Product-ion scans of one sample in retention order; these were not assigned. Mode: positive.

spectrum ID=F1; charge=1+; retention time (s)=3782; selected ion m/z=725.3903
m/z (Th),RA
333.3219,18
339.9683,13
351.3142,66
361.2545,24
362.2377,33
364.2307,100
365.2383,81
627.6238,8
666.5203,57
681.5095,7
682.5425,7
706.8817,19
707.7744,49
708.4424,27
END

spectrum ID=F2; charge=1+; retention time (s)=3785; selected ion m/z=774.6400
m/z (Th),RA
184.0197,100
185.0655,2
385.2611,6
390.2640,16
510.5095,1
520.6079,1
589.6957,3
633.6094,16
651.6103,1
731.5477,9
732.5552,2
756.5416,4
END

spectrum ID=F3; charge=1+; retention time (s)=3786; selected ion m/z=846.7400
m/z (Th),RA
184.0057,100
184.9874,13
185.9811,2
235.9657,3
547.3295,2
549.4500,3
575.5251,6
661.6163,33
705.6476,4
731.5345,2
787.6959,4
827.7375,4
828.7744,14
829.7505,3
END

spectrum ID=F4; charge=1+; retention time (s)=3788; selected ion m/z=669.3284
m/z (Th),RA
277.2638,4
283.2679,3
295.2801,40
311.2964,4
312.3689,2
339.9648,12
544.5933,3
545.6302,3
613.5270,2
632.6932,2
633.6995,2
650.7263,100
651.7034,65
652.3338,48
END

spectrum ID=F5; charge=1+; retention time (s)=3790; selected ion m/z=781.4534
m/z (Th),RA
184.0076,5
339.9537,12
389.3814,38
392.3365,4
393.2843,3
407.3857,100
420.2986,3
510.4614,3
640.6852,5
657.6722,3
721.5695,6
722.5699,7
763.7840,7
764.4323,28
END

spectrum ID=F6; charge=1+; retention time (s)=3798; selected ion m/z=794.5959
m/z (Th),RA
184.0394,100
264.2944,3
521.5708,6
523.5428,15
526.4113,3
549.6077,6
551.5808,3
614.7556,8
648.6511,3
653.5963,74
670.7540,6
735.5783,25
776.7315,3
794.5986,10
END

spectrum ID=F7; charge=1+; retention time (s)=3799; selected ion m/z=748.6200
m/z (Th),RA
184.0429,100
185.0133,10
186.0388,4
266.2524,2
364.2511,87
385.2775,34
390.2884,7
563.6099,4
605.6553,2
606.5848,2
607.5925,21
705.5449,4
730.5773,18
731.6019,2
END

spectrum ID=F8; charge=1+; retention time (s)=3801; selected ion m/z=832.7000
m/z (Th),RA
184.0276,100
185.0069,18
185.9906,5
547.5308,3
550.5864,3
561.5837,3
647.6740,3
690.7343,3
691.7040,27
706.5379,6
745.5182,3
773.5504,9
774.6069,3
814.8194,5
END

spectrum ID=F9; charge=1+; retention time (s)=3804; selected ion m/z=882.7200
m/z (Th),RA
184.0006,100
283.0090,9
287.0145,5
621.4500,5
622.4760,25
623.6376,12
699.6562,4
741.7764,7
795.5450,10
823.6899,7
839.7023,5
864.6353,4
865.8414,6
882.7131,58
END

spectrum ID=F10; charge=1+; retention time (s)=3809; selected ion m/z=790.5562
m/z (Th),RA
184.0137,12
184.9793,3
495.4149,1
519.4572,3
521.4653,2
545.5156,2
547.5834,2
549.6102,2
605.5710,100
606.6528,2
649.5974,13
731.5395,3
747.5341,2
773.6782,3
END

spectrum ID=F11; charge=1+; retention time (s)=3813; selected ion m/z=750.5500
m/z (Th),RA
184.0049,10
359.2344,8
361.2414,17
364.2253,100
365.2557,6
366.2157,4
386.3310,3
387.2827,45
390.2385,71
392.2600,29
609.5662,16
626.5662,5
707.5099,3
732.5745,33
END

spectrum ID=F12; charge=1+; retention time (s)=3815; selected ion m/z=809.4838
m/z (Th),RA
184.0186,22
339.9771,14
417.4257,45
435.4292,100
537.5269,4
538.5403,3
625.5320,7
626.6306,5
628.6741,3
684.7039,11
685.7717,7
749.5559,35
750.5503,34
792.3589,23
END

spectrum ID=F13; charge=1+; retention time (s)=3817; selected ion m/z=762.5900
m/z (Th),RA
184.0106,100
185.0141,23
186.0132,9
378.3257,3
577.5309,23
621.6158,4
744.6126,2
END

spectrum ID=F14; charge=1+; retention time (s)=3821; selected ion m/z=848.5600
m/z (Th),RA
184.0271,46
185.0119,9
321.9532,14
473.4979,17
474.5287,63
491.5152,29
492.5083,100
549.4862,16
575.5637,10
577.5175,15
747.6017,7
829.8283,9
830.7394,12
831.5573,20
END

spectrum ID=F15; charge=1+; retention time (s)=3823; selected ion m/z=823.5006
m/z (Th),RA
184.0361,44
339.9312,11
431.4725,45
449.4766,100
549.5146,12
550.5146,10
551.5169,12
552.5371,12
642.6710,12
682.6248,11
763.6868,11
764.7068,12
805.8644,15
806.5698,14
END

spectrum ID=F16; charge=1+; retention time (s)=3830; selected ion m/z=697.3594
m/z (Th),RA
305.2639,13
311.3385,4
312.2960,1
323.2928,70
339.9826,16
573.5764,4
599.5565,3
641.5250,1
661.6535,1
678.7013,36
680.0820,100
680.9605,2
END

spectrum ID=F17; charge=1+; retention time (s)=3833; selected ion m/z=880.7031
m/z (Th),RA
183.9804,44
196.9920,15
237.0613,6
561.4766,6
579.4598,62
581.5027,18
605.5679,100
607.6378,8
621.5452,10
713.4977,9
739.6749,9
821.6272,14
862.8251,7
863.7184,92
END

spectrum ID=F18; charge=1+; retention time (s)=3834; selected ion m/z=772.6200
m/z (Th),RA
184.0143,100
184.9994,2
194.9558,1
459.3532,1
460.3306,2
504.3038,3
508.4395,2
631.5861,21
649.5748,1
713.4944,2
729.5248,10
730.5119,3
754.6688,2
755.6991,2
END

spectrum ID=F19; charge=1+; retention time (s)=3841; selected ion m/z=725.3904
m/z (Th),RA
333.3185,23
339.9737,21
351.3351,93
361.2279,25
362.2529,30
364.2456,100
365.2583,85
627.5619,8
666.5146,59
681.5557,7
682.5144,6
706.7888,78
707.7668,95
708.4501,37
END

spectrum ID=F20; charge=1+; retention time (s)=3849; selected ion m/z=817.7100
m/z (Th),RA
184.0132,100
184.9141,6
495.4210,8
496.4443,14
548.5248,3
549.6088,4
550.5933,9
572.5300,5
632.5726,12
676.6615,8
758.5698,4
759.5693,4
799.7349,14
800.7860,16
END

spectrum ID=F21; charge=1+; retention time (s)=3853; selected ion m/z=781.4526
m/z (Th),RA
184.0343,9
339.9563,12
389.4036,42
390.2940,5
392.2937,9
393.2940,8
407.3931,100
421.3453,6
640.6387,9
656.7690,6
721.5155,15
722.5497,16
763.8350,15
764.4896,26
END

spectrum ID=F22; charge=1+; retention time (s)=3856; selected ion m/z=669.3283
m/z (Th),RA
181.2335,3
283.3347,9
284.3459,2
295.2709,100
311.2632,10
312.3164,4
339.9940,35
523.5383,2
544.6511,8
545.5338,11
613.5908,4
650.7039,79
651.7004,81
652.3316,100
END

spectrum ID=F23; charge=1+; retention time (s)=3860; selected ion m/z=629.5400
m/z (Th),RA
163.1301,3
173.1081,3
267.2416,6
271.2075,11
289.2470,6
327.2461,2
341.2979,100
342.2978,40
343.2919,21
345.2765,24
555.5729,3
573.5212,2
611.5602,4
612.4915,3
END

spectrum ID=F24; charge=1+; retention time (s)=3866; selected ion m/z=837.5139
m/z (Th),RA
184.1570,1
319.3164,1
333.3454,1
339.9821,9
349.4098,1
361.3436,1
389.4698,1
445.4814,48
463.4717,100
652.5616,7
777.6826,2
778.7171,4
820.4390,15
END

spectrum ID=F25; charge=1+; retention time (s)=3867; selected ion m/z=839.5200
m/z (Th),RA
445.4507,48
446.4691,35
447.4675,46
463.4568,96
464.4688,64
465.4736,100
654.5703,73
658.6591,30
659.7216,15
676.6938,12
779.6583,46
780.6660,70
821.5878,12
822.4912,29
END

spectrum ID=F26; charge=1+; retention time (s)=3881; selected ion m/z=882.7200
m/z (Th),RA
184.0107,77
283.0314,13
508.5938,9
535.5187,15
536.5291,33
537.5026,27
601.5792,12
609.6288,12
622.5416,30
623.5751,21
797.6449,9
823.6598,11
847.8198,13
865.7210,100
END

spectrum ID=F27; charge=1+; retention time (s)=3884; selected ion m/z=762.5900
m/z (Th),RA
183.9931,100
184.9985,25
186.0078,10
378.3251,4
385.2971,1
577.5272,31
621.5573,4
719.5802,1
744.7288,2
END

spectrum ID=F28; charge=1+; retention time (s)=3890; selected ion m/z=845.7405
m/z (Th),RA
184.0361,100
545.4942,13
546.4837,19
547.5176,16
548.5033,32
573.5306,34
574.5430,63
576.5491,14
602.5384,13
604.5851,13
660.6702,10
810.7248,10
827.7961,24
828.7699,87
END

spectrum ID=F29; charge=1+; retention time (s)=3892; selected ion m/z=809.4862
m/z (Th),RA
184.0035,36
339.9635,13
417.4313,41
435.4250,100
535.4944,13
536.4984,10
537.5152,27
538.5132,22
549.4993,11
625.6535,12
749.5510,69
750.5370,41
791.8152,11
792.5569,23
END

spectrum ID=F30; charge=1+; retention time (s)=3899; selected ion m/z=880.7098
m/z (Th),RA
184.0123,50
197.0302,9
287.0666,8
535.5583,50
579.5701,18
605.6792,11
607.6738,26
621.5361,34
623.6485,9
697.8489,8
795.6898,8
821.6819,65
862.8388,13
863.6713,100
END

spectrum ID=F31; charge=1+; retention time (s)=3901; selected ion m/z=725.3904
m/z (Th),RA
333.3334,20
339.9813,17
351.3341,93
361.2806,22
362.2700,28
364.2427,100
365.2527,78
627.5782,8
666.5247,51
681.6699,5
682.5289,5
706.8303,24
707.8046,64
708.4424,40
END

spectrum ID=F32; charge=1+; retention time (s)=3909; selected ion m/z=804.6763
m/z (Th),RA
184.0261,100
185.0681,4
385.3181,2
420.4200,7
507.5732,2
533.4728,4
605.6016,45
619.5735,7
621.6069,3
663.7009,4
745.5209,12
746.5851,3
786.6844,6
787.7545,3
END

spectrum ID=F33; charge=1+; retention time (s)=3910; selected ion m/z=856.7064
m/z (Th),RA
184.0102,100
509.5038,15
535.4977,35
583.6024,7
589.6536,5
597.5298,13
599.5588,5
611.5218,13
715.7849,5
769.6074,11
797.6352,6
821.8780,5
838.9364,8
839.7769,59
END

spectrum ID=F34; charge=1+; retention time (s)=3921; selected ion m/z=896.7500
m/z (Th),RA
311.1853,6
312.1944,7
549.5152,35
550.5108,95
551.5060,88
596.5026,7
597.5148,14
599.5090,17
623.5216,9
625.5369,13
650.5427,7
651.5276,10
861.7265,6
879.7858,100
END

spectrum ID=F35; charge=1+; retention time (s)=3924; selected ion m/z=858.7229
m/z (Th),RA
184.0074,100
185.0714,5
282.9451,10
339.2639,7
559.4828,40
561.5646,15
573.5089,18
587.5203,21
599.5349,6
601.5363,7
603.5337,78
696.7219,8
717.7922,18
841.7581,33
END

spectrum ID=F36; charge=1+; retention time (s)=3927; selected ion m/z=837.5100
m/z (Th),RA
183.9983,17
339.9270,11
445.4645,48
463.4609,99
563.5188,7
564.6215,7
565.6121,10
583.4991,6
651.5721,9
652.5595,100
777.6535,21
778.6677,79
819.9274,9
820.6152,8
END

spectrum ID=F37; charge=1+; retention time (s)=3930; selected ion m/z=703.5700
m/z (Th),RA
184.0328,100
339.2653,3
340.2688,4
364.2607,17
365.2336,16
605.5707,1
685.5950,20
END

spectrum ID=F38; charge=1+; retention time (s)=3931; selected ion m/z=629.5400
m/z (Th),RA
163.0642,3
173.0941,3
189.1425,3
203.1017,3
267.2824,5
271.1924,11
289.2239,7
341.2874,100
342.2957,40
343.2991,23
345.2682,26
555.5355,3
611.5981,4
612.5463,4
END

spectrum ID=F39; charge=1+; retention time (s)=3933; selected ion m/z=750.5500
m/z (Th),RA
184.0189,7
185.0028,3
359.2494,8
361.2601,17
364.2278,100
365.2491,7
366.2380,3
387.2629,42
390.2542,66
392.2607,29
609.5949,15
626.6086,3
707.5209,6
732.5740,30
END

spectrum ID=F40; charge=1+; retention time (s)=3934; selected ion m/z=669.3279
m/z (Th),RA
277.2682,8
283.3311,3
295.3037,79
312.3380,3
340.1145,18
544.6022,9
545.6533,13
563.5831,5
564.6682,4
613.4752,2
650.7578,30
651.6968,40
652.3505,100
660.7354,4
END

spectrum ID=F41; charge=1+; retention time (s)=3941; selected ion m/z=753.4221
m/z (Th),RA
340.0010,13
361.2905,40
362.2513,26
364.2444,16
365.2432,13
379.3579,59
390.2791,12
392.2949,100
393.2785,96
612.5891,17
710.5403,6
734.8243,30
735.6655,53
736.4348,28
END

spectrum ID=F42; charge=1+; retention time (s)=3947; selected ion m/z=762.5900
m/z (Th),RA
184.0129,100
184.9915,23
186.0294,9
378.2781,5
385.2459,1
577.5376,30
621.5631,4
744.6396,2
END

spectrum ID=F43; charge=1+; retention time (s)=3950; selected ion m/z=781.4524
m/z (Th),RA
389.3636,46
392.2405,27
393.2809,24
407.3785,100
510.4603,36
523.5150,17
524.4662,34
535.4758,18
536.4828,35
640.5944,35
721.5665,23
722.4951,44
763.4998,28
764.4402,44
END

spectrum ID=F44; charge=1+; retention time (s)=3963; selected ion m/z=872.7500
m/z (Th),RA
524.4826,14
525.4916,12
549.5067,14
550.4947,19
551.5090,18
573.5078,49
575.5121,25
598.5091,12
599.5069,16
601.5310,42
603.5543,19
626.5393,9
627.5494,17
855.7491,100
END

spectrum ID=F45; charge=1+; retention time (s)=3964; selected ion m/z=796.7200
m/z (Th),RA
495.4935,22
496.4766,59
497.4755,54
521.4782,11
522.4915,38
523.4898,53
524.5049,27
525.5016,30
549.5239,22
550.5340,79
551.5020,100
578.5677,19
579.5493,28
779.7416,24
END

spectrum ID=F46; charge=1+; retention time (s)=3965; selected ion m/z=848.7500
m/z (Th),RA
547.5251,18
548.5262,55
549.5217,65
550.5114,8
551.5364,9
575.5721,32
576.5534,78
577.5421,100
602.5715,7
603.5622,10
604.5677,7
605.5809,9
830.7703,6
831.7804,45
END

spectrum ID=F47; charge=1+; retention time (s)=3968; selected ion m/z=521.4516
m/z (Th),RA
123.0325,6
135.0159,7
183.0872,8
211.1324,21
219.1506,9
237.1616,33
264.2042,6
265.1916,19
285.1735,15
293.2706,5
447.4338,6
502.4827,8
503.4492,6
521.4476,100
END

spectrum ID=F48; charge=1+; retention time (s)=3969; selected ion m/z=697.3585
m/z (Th),RA
209.0928,1
305.2792,14
311.2640,6
312.2749,2
323.2615,85
340.0056,23
341.2485,1
573.6013,8
599.5719,8
638.4112,2
641.4808,3
678.8290,17
680.2192,100
689.2814,2
END

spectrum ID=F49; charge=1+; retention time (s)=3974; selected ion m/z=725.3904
m/z (Th),RA
333.3096,22
340.0040,15
351.3228,82
361.3058,23
362.2723,30
364.2159,100
365.2188,89
601.5594,7
627.5950,8
666.5189,59
682.5037,9
706.8729,10
707.7592,48
708.5281,31
END

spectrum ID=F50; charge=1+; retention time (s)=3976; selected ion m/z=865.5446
m/z (Th),RA
333.3766,1
339.9665,11
347.3920,1
361.3282,2
377.3224,1
389.4097,2
403.4418,1
473.4997,54
490.4193,1
491.5149,100
492.3494,2
806.6826,4
847.4991,2
848.5082,11
END

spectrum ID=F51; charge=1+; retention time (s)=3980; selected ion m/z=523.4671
m/z (Th),RA
109.0672,11
111.0857,6
123.0320,22
136.9861,15
151.0729,6
193.1183,7
211.1202,100
212.1302,6
221.2067,9
237.2444,8
238.1700,7
239.1606,89
286.2055,6
505.4507,6
END

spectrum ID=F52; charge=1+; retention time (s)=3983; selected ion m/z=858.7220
m/z (Th),RA
184.0062,100
184.8297,6
282.9814,8
537.5291,14
549.4968,9
559.4846,6
563.5099,7
577.5226,12
585.5062,10
589.5251,9
599.6069,6
603.5569,12
717.7125,6
841.7753,31
END

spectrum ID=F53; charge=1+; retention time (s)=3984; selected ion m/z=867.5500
m/z (Th),RA
340.0536,9
341.0894,5
342.0234,6
473.5399,49
474.5236,30
475.5223,54
491.5028,74
492.5323,44
493.5121,100
782.5767,33
807.7678,8
808.7141,25
849.9867,11
850.6166,17
END

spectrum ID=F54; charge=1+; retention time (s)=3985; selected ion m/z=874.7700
m/z (Th),RA
550.5134,5
551.5025,6
573.5087,13
574.5215,41
575.5307,56
576.5413,30
577.5580,37
601.5486,19
602.5563,39
603.5599,56
604.5373,6
605.5546,7
839.7820,15
857.7911,100
END

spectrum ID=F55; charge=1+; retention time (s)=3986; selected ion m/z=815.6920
m/z (Th),RA
183.9967,100
184.9133,4
559.5299,1
629.5455,2
630.5738,21
653.7402,2
674.6770,2
675.6357,1
756.5322,3
757.5398,8
797.6884,20
798.7424,1
799.7499,2
END

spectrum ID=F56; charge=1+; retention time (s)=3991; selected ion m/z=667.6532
m/z (Th),RA
283.2220,9
309.2502,16
313.2997,20
479.4542,6
543.5954,24
544.5005,32
554.5507,7
597.4107,11
610.5320,10
611.4953,29
649.6638,100
650.5245,14
658.8458,26
659.5778,18
END

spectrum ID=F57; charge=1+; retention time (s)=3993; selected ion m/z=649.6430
m/z (Th),RA
155.0826,22
169.0943,30
197.2465,22
211.1042,30
225.2513,26
239.2379,49
253.2225,40
297.2444,44
339.2924,28
375.4464,75
393.4342,100
593.5383,27
631.7267,58
632.7014,32
END

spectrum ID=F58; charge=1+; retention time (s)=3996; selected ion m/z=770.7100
m/z (Th),RA
183.9968,55
459.3066,6
495.4575,19
496.4523,68
497.4662,69
523.4811,21
524.4888,79
525.5153,100
552.5405,19
553.5457,23
629.5834,63
711.6318,17
727.5179,9
753.6376,5
END

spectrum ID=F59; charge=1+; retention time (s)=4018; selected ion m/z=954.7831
m/z (Th),RA
351.3120,1
609.5374,25
611.6556,2
625.4712,7
626.6333,13
649.5128,1
650.6295,1
671.5007,11
672.5262,25
673.5179,2
697.5543,21
698.6903,1
937.7062,17
954.7918,100
END

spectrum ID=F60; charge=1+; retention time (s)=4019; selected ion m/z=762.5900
m/z (Th),RA
184.0100,100
184.9940,24
186.0299,11
378.2647,4
577.5310,27
621.6294,4
744.6746,3
END

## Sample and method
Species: Homo sapiens
MS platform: LTQ Orbitrap Velos
Preparation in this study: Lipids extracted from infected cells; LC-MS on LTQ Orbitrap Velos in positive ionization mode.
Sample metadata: strain: 2B4; treatment: icSARS-CoV delta ORF6 mutant infection; method: lipidomics, positive ionization, LTQ Orbitrap Velos; material: cells; time: 48 h post-infection; dose: MOI 5
Title: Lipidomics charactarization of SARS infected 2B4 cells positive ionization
